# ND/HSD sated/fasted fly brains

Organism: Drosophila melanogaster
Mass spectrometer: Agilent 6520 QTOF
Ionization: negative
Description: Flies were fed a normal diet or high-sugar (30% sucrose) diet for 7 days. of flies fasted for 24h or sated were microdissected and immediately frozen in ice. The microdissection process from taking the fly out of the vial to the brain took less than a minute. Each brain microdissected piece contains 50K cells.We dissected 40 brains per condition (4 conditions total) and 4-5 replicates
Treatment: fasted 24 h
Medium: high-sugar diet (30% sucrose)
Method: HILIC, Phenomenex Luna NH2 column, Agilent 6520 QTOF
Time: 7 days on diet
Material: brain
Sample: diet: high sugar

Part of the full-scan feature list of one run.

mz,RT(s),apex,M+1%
516.020,1570,7.4e2,-
378.995,1570,7.0e2,-
431.832,1572,9.6e2,-
186.975,1573,1.8e3,-
348.854,1573,8.0e2,-
657.793,1574,1.4e3,-
291.085,1575,8.1e2,-
317.891,1576,7.1e2,-
356.992,1576,6.9e2,-
332.887,1577,8.5e2,-
366.886,1577,6.8e2,-
708.779,1577,6.8e2,-
956.985,1578,8.1e2,-
340.896,1578,7.4e2,-
285.098,1578,6.3e2,-
537.807,1579,8.9e2,-
381.904,1579,8.6e2,-
330.904,1580,1.5e3,-
560.806,1580,1.2e3,-
330.847,1580,1.0e3,-
276.928,1580,8.5e2,-
337.062,1580,7.8e2,-
276.882,1580,7.5e2,-
176.982,1581,7.3e2,-
235.918,1581,7.0e2,-
353.858,1582,1.4e3,-
98.953,1582,1.0e3,-
199.001,1582,9.7e2,-
152.932,1582,7.1e2,-
413.860,1584,1.6e3,-
491.800,1584,7.0e2,-
372.866,1586,1.8e3,-
478.837,1586,1.1e3,-
332.883,1586,8.6e2,-
621.823,1586,8.4e2,-
348.861,1586,7.1e2,-
561.812,1586,6.8e2,-
596.816,1587,1.5e3,-
373.864,1587,6.5e2,-
551.817,1588,8.5e2,-
208.072,1588,6.3e2,-
492.797,1589,6.3e2,-
502.837,1590,9.5e2,-
150.937,1590,9.4e2,-
330.846,1590,8.5e2,-
812.746,1590,6.6e2,-
332.889,1591,8.0e2,-
276.933,1592,1.0e3,-
699.793,1592,7.3e2,-
413.824,1593,1.3e3,-
613.783,1593,7.6e2,-
276.883,1593,6.7e2,-
581.807,1594,6.8e2,-
175.957,1594,6.5e2,-
319.885,1595,7.7e2,-
708.769,1595,6.4e2,58
212.912,1597,1.1e3,-
150.940,1597,7.3e2,-
254.956,1598,9.5e2,-
942.714,1598,6.3e2,-
804.768,1599,7.0e2,-
339.897,1600,1.5e3,-
554.816,1600,1.2e3,-
197.040,1600,9.3e2,-
983.995,1600,8.5e2,-
137.935,1601,1.6e3,-
681.792,1602,1.1e3,-
378.989,1602,9.1e2,-
390.865,1602,8.9e2,-
174.060,1602,8.1e2,-
432.929,1602,6.6e2,-
254.904,1603,1.8e3,-
490.801,1603,1.8e3,-
138.937,1603,1.8e3,-
551.808,1603,8.0e2,-
94.982,1603,8.0e2,-
716.759,1603,7.9e2,60
319.886,1603,6.5e2,-
408.823,1603,6.4e2,-
143.108,1603,6.3e2,-
413.824,1604,1.7e3,-
413.874,1604,1.6e3,-
275.880,1604,1.4e3,-
358.880,1604,1.3e3,-
432.832,1604,1.0e3,-
313.903,1604,9.5e2,-
759.770,1604,8.6e2,-
550.768,1604,8.1e2,-
837.745,1604,6.8e2,-
674.788,1604,6.4e2,-
260.919,1605,1.8e3,-
595.808,1605,9.8e2,-
134.973,1605,8.9e2,-
400.861,1605,7.6e2,-
736.767,1605,6.4e2,-
177.040,1605,6.4e2,-
208.070,1606,1.3e3,-
272.881,1606,1.2e3,-
761.768,1606,9.2e2,77
726.789,1606,8.0e2,-
296.878,1606,7.6e2,-
613.787,1606,7.3e2,-
812.753,1606,7.1e2,-
285.098,1606,6.9e2,-
538.805,1606,6.6e2,-
176.933,1607,1.5e3,-
354.856,1607,1.5e3,-
374.856,1607,1.4e3,-
379.909,1607,1.3e3,-
252.924,1607,1.2e3,-
381.907,1607,9.5e2,-
332.899,1607,9.1e2,-
492.796,1607,9.0e2,-
621.820,1607,8.8e2,-
551.814,1607,8.4e2,-
597.819,1607,8.3e2,-
337.065,1607,8.3e2,-
343.998,1607,6.8e2,-
121.131,1607,6.7e2,-
553.818,1608,1.3e3,-
285.047,1608,9.2e2,-
340.895,1608,8.0e2,-
276.930,1609,9.8e2,-
198.954,1609,9.4e2,-
295.890,1609,9.0e2,-
270.932,1609,8.9e2,-
150.940,1609,8.7e2,-
838.744,1609,8.3e2,-
621.830,1609,6.6e2,-
630.792,1610,8.5e2,-
604.812,1610,7.2e2,-
296.882,1610,6.7e2,-
381.901,1612,6.8e2,-
491.801,1613,9.0e2,-
198.999,1614,1.2e3,-
658.790,1614,1.2e3,-
760.767,1615,1.6e3,59
596.815,1615,1.5e3,-
276.881,1615,1.1e3,-
658.795,1615,1.0e3,-
332.897,1615,8.3e2,-
260.920,1616,2.0e3,-
413.824,1616,1.5e3,-
314.895,1616,1.3e3,30
330.850,1616,8.4e2,-
435.082,1616,7.0e2,-
477.839,1617,2.0e3,-
254.903,1617,1.6e3,-
640.783,1617,1.1e3,-
199.002,1617,1.1e3,-
663.787,1617,9.2e2,98
864.739,1617,7.2e2,-
348.858,1617,7.0e2,-
561.813,1617,6.5e2,-
516.849,1618,6.9e2,-
392.854,1618,6.8e2,-
544.850,1618,6.6e2,-
639.783,1619,1.3e3,-
272.885,1619,1.1e3,-
416.872,1620,2.0e3,-
196.906,1620,1.9e3,-
212.914,1620,1.1e3,-
397.042,1620,6.4e2,-
186.975,1621,2.0e3,-
502.837,1621,1.3e3,-
168.963,1621,1.1e3,-
701.799,1621,8.3e2,-
516.798,1621,8.0e2,-
1031.978,1621,7.0e2,-
356.848,1621,7.0e2,-
354.859,1622,1.8e3,-
681.792,1622,1.1e3,-
313.904,1622,8.7e2,-
209.935,1622,7.4e2,-
682.790,1623,1.8e3,-
399.863,1623,1.6e3,-
226.009,1623,1.4e3,-
253.019,1623,9.4e2,-
544.845,1623,8.9e2,-
319.889,1623,8.9e2,-
838.741,1623,8.4e2,-
233.061,1623,7.8e2,-
786.762,1623,6.4e2,-
442.870,1624,1.6e3,-
330.912,1624,1.5e3,-
379.911,1624,1.4e3,-
354.954,1624,1.3e3,-
595.793,1624,1.0e3,-
330.847,1624,7.7e2,-
207.001,1624,7.1e2,-
177.041,1624,7.0e2,-
362.899,1624,6.8e2,-
560.806,1625,1.3e3,-
176.930,1625,1.3e3,-
699.798,1625,1.1e3,-
226.013,1625,1.0e3,-
143.108,1625,7.9e2,-
192.906,1626,2.1e3,-
353.858,1626,1.9e3,-
314.901,1626,1.6e3,-
208.068,1626,9.9e2,-
373.861,1626,8.5e2,-
559.809,1626,7.4e2,-
684.788,1626,7.0e2,-
295.888,1627,7.2e2,-
700.797,1628,1.3e3,-
312.983,1628,1.1e3,-
276.932,1628,9.7e2,-
521.846,1628,6.9e2,-
716.766,1628,6.5e2,-
499.842,1629,2.0e3,-
343.996,1629,7.5e2,-
672.754,1629,7.2e2,-
235.182,1630,1.9e3,-
623.821,1630,1.2e3,49
416.269,1630,1.1e3,-
272.881,1630,9.3e2,-
174.060,1630,8.4e2,-
332.893,1630,7.8e2,-
491.802,1630,7.1e2,-
141.017,1630,6.9e2,-
622.822,1631,1.4e3,-
276.878,1631,1.0e3,-
317.891,1631,1.0e3,-
621.823,1631,9.2e2,-
176.046,1632,1.5e3,-
275.880,1632,1.3e3,-
254.905,1632,1.2e3,-
312.987,1632,9.2e2,-
604.814,1632,6.9e2,-
543.847,1632,6.9e2,-
371.868,1633,1.6e3,-
674.794,1633,7.4e2,-
379.909,1634,1.2e3,-
604.808,1634,7.2e2,-
59.015,1634,6.8e2,-
416.873,1635,1.8e3,-
596.813,1635,1.5e3,-
330.981,1635,9.3e2,-
516.804,1635,8.1e2,-
984.004,1636,9.9e2,-
285.100,1636,9.4e2,-
544.847,1636,7.5e2,-
699.792,1636,6.9e2,-
171.139,1636,6.7e2,-
716.757,1636,6.4e2,56
914.390,1638,8.3e2,118
320.887,1638,6.9e2,-
276.881,1639,8.4e2,-
337.062,1640,8.8e2,-
98.952,1640,7.5e2,-
591.400,1640,6.5e2,-
281.249,1641,1.5e3,-
356.993,1641,9.9e2,-
198.954,1642,7.2e2,-
317.889,1642,6.7e2,-
929.402,1643,8.5e2,-
332.910,1643,8.1e2,-
669.447,1643,7.5e2,59
693.446,1644,1.0e3,65
380.969,1644,9.7e2,-
825.400,1644,9.1e2,66
849.411,1644,7.7e2,-
186.973,1645,1.7e3,-
291.085,1645,1.5e3,-
254.908,1645,1.1e3,-
933.074,1645,9.1e2,193
801.408,1645,8.3e2,-
614.779,1645,6.6e2,-
782.496,1645,6.6e2,-
366.888,1645,6.6e2,-
604.810,1645,6.4e2,-
616.465,1645,6.3e2,-
775.455,1646,1.5e3,45
931.413,1646,1.4e3,46
934.418,1646,1.1e3,-
1009.389,1646,8.0e2,-
934.748,1646,7.9e2,-
671.465,1647,2.0e3,34
827.420,1647,1.8e3,49
934.082,1647,1.4e3,-
276.928,1647,8.2e2,-
256.238,1647,7.0e2,-
94.981,1647,6.9e2,-
455.835,1648,1.9e3,-
644.504,1648,1.5e3,-
285.047,1648,1.3e3,-
174.059,1648,1.1e3,-
784.507,1648,7.9e2,-
777.475,1648,7.6e2,63
907.406,1648,6.6e2,-
317.893,1648,6.4e2,-
829.435,1649,1.6e3,47
364.889,1649,1.4e3,-
400.860,1649,8.0e2,-
786.527,1649,7.3e2,62
645.475,1649,6.6e2,-
761.768,1649,6.6e2,-
673.480,1650,1.4e3,49
553.821,1650,9.6e2,-
358.885,1650,9.2e2,-
640.781,1650,7.5e2,-
330.852,1650,6.8e2,-
859.533,1651,6.5e2,-
700.795,1652,1.3e3,-
734.771,1652,8.1e2,-
553.276,1652,7.2e2,-
631.253,1653,1.7e3,47
475.297,1653,1.4e3,39
630.800,1653,7.3e2,-
595.788,1654,1.0e3,-
330.986,1654,7.1e2,-
786.760,1654,6.7e2,-
213.013,1655,1.6e3,-
637.785,1655,9.3e2,-
742.533,1655,6.6e2,54
358.881,1656,8.4e2,-
635.288,1656,7.4e2,-
742.539,1656,7.4e2,49
633.268,1656,7.1e2,-
276.878,1656,6.5e2,-
176.931,1657,9.8e2,-
700.803,1657,8.4e2,66
728.559,1657,6.7e2,-
276.932,1658,9.3e2,-
621.829,1658,8.3e2,-
177.040,1658,7.2e2,-
150.937,1659,1.2e3,-
287.911,1659,1.1e3,-
691.975,1660,1.2e3,-
354.856,1660,1.1e3,-
193.057,1660,6.7e2,-
561.811,1660,6.5e2,-
623.822,1661,7.2e2,-
270.933,1661,6.4e2,-
595.802,1662,8.3e2,-
198.953,1663,6.5e2,-
122.033,1664,1.2e3,-
275.883,1665,7.3e2,-
173.076,1666,1.0e3,-
272.885,1666,6.8e2,-
120.039,1667,1.0e3,-
313.906,1667,8.7e2,-
254.902,1667,7.0e2,-
366.891,1667,6.6e2,-
734.768,1668,8.0e2,-
285.097,1669,1.0e3,-
700.798,1670,9.3e2,-
550.767,1670,7.0e2,-
177.042,1672,7.0e2,-
317.889,1672,6.5e2,-
374.855,1673,7.2e2,-
276.927,1673,7.0e2,-
247.046,1673,6.4e2,-
314.900,1674,1.1e3,-
212.912,1674,9.5e2,-
630.794,1674,7.2e2,-
379.910,1675,9.4e2,-
358.876,1675,6.8e2,-
413.875,1676,1.7e3,-
551.819,1676,9.3e2,-
166.024,1676,9.3e2,-
413.823,1677,1.4e3,-
983.997,1677,1.1e3,-
174.058,1677,9.6e2,-
253.023,1677,7.7e2,-
537.810,1677,6.7e2,-
260.917,1678,1.1e3,-
442.874,1678,1.0e3,-
613.786,1678,6.9e2,-
797.952,1679,8.1e2,-
313.910,1679,7.1e2,-
337.064,1679,7.1e2,-
166.022,1680,7.9e2,-
637.790,1681,7.8e2,-
120.040,1681,7.8e2,-
254.907,1681,7.7e2,-
313.904,1681,7.6e2,-
711.479,1682,1.2e3,-
810.462,1682,1.1e3,-
596.818,1682,1.1e3,53
537.805,1682,9.0e2,-
194.903,1682,8.8e2,-
275.881,1682,7.6e2,-
797.456,1683,9.5e2,-
710.472,1684,1.8e3,87
195.033,1684,6.4e2,-
810.964,1685,1.0e3,-
358.877,1685,7.7e2,-
724.485,1686,1.4e3,-
553.817,1686,1.2e3,-
314.905,1686,1.1e3,-
442.870,1687,1.3e3,-
233.044,1687,7.4e2,-
198.954,1687,6.4e2,-
417.071,1687,6.4e2,-
372.866,1688,1.1e3,-
291.087,1689,1.1e3,-
811.469,1689,1.1e3,-
416.265,1689,7.4e2,-
